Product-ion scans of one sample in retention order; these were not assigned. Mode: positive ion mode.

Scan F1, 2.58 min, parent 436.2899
• 351.2511|1.00
• 241.1419|0.44
• 229.1421|0.37
• 259.2029|0.27
• 350.2411|0.15
• 109.0995|0.15
• 121.1001|0.15
• 139.1089|0.14
• 275.1966|0.14
• 147.1169|0.13
• 241.1942|0.12
• 155.1043|0.12
• 352.2563|0.11
• 193.1220|0.11

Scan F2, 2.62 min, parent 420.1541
• 148.0741|1.00
• 283.1052|0.83
• 420.1517|0.12
• 284.1075|0.10
• 149.0766|0.07

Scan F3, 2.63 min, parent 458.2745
• 458.2715|1.00
• 95.0486|0.52
• 83.0479|0.38
• 135.0800|0.24
• 105.0688|0.23
• 121.1005|0.23
• 143.0825|0.22
• 97.0651|0.21
• 109.0991|0.21
• 109.0637|0.20
• 153.0882|0.20
• 149.0949|0.18
• 441.2706|0.18
• 131.0873|0.17

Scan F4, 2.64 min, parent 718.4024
• 718.3964|1.00
• 95.0493|0.57
• 81.0681|0.37
• 109.0653|0.36
• 315.1974|0.34
• 119.0847|0.34
• 137.0954|0.32
• 167.0636|0.31
• 145.1009|0.30
• 333.2032|0.29
• 105.0698|0.28
• 123.0802|0.27
• 83.0513|0.26
• 79.0517|0.26

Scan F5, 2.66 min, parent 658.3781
• 95.0490|1.00
• 107.0837|0.84
• 119.0845|0.67
• 658.3716|0.61
• 105.0692|0.54
• 93.0696|0.53
• 131.0862|0.51
• 133.0960|0.51
• 151.0752|0.48
• 99.0430|0.47
• 109.0643|0.46
• 159.1174|0.43
• 157.1024|0.43
• 83.0488|0.42

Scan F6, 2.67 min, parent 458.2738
• 458.2709|1.00
• 95.0481|0.29
• 109.1003|0.18
• 109.0631|0.17
• 123.0805|0.17
• 95.0844|0.15
• 83.0465|0.14
• 323.1270|0.14
• 291.0956|0.12
• 107.0840|0.12
• 99.0429|0.12
• 121.1025|0.11
• 81.0688|0.10
• 93.0696|0.10

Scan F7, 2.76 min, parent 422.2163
• 327.1572|1.00
• 345.1659|0.82
• 299.1640|0.43
• 309.1429|0.36
• 281.1496|0.24
• 328.1599|0.17
• 284.1082|0.14
• 148.0724|0.13
• 346.1714|0.13
• 133.1021|0.12
• 271.1678|0.12
• 88.0756|0.12
• 283.1691|0.11
• 191.0321|0.11

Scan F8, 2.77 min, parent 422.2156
• 327.1549|1.00
• 345.1666|0.70
• 309.1456|0.26
• 299.1602|0.23
• 281.1514|0.18
• 328.1550|0.18
• 203.1450|0.13
• 344.1848|0.12
• 387.2779|0.11
• 422.2166|0.11
• 405.2961|0.10
• 283.1662|0.10
• 253.1594|0.10
• 95.0841|0.09

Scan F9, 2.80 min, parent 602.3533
• 145.0993|1.00
• 95.0514|0.90
• 121.0974|0.81
• 109.1025|0.79
• 109.0653|0.73
• 165.0527|0.72
• 107.0848|0.70
• 91.0546|0.69
• 119.0866|0.68
• 143.0837|0.65
• 131.0846|0.61
• 123.0796|0.58
• 83.0484|0.58
• 149.0955|0.52

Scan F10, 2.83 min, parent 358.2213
• 107.0845|1.00
• 83.0473|0.99
• 95.0461|0.91
• 119.0841|0.82
• 109.0618|0.79
• 161.1339|0.72
• 93.0672|0.69
• 95.0842|0.66
• 145.0978|0.65
• 263.1951|0.61
• 341.2213|0.51
• 91.0566|0.50
• 105.0658|0.50
• 157.0997|0.50

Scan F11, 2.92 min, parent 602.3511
• 107.0849|1.00
• 159.1171|0.81
• 131.0856|0.80
• 135.0787|0.79
• 95.0467|0.78
• 105.0693|0.72
• 133.0984|0.70
• 602.3572|0.65
• 149.0974|0.56
• 119.0851|0.55
• 145.0987|0.53
• 93.0706|0.49
• 143.0942|0.49
• 167.0665|0.47

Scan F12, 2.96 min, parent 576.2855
• 576.2866|1.00
• 343.1527|0.97
• 443.1998|0.81
• 444.2060|0.45
• 344.1562|0.44
• 161.0534|0.16
• 293.1294|0.12
• 133.0981|0.10
• 345.1949|0.10
• 221.1090|0.09
• 544.2473|0.09
• 245.1121|0.08
• 217.0767|0.08
• 541.2876|0.08

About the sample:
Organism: Euphorbia milii
Instrument: Maxis II q-TOF
Preparation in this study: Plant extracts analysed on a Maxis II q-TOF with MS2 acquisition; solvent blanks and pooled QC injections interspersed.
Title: Various plant parts
MassIVE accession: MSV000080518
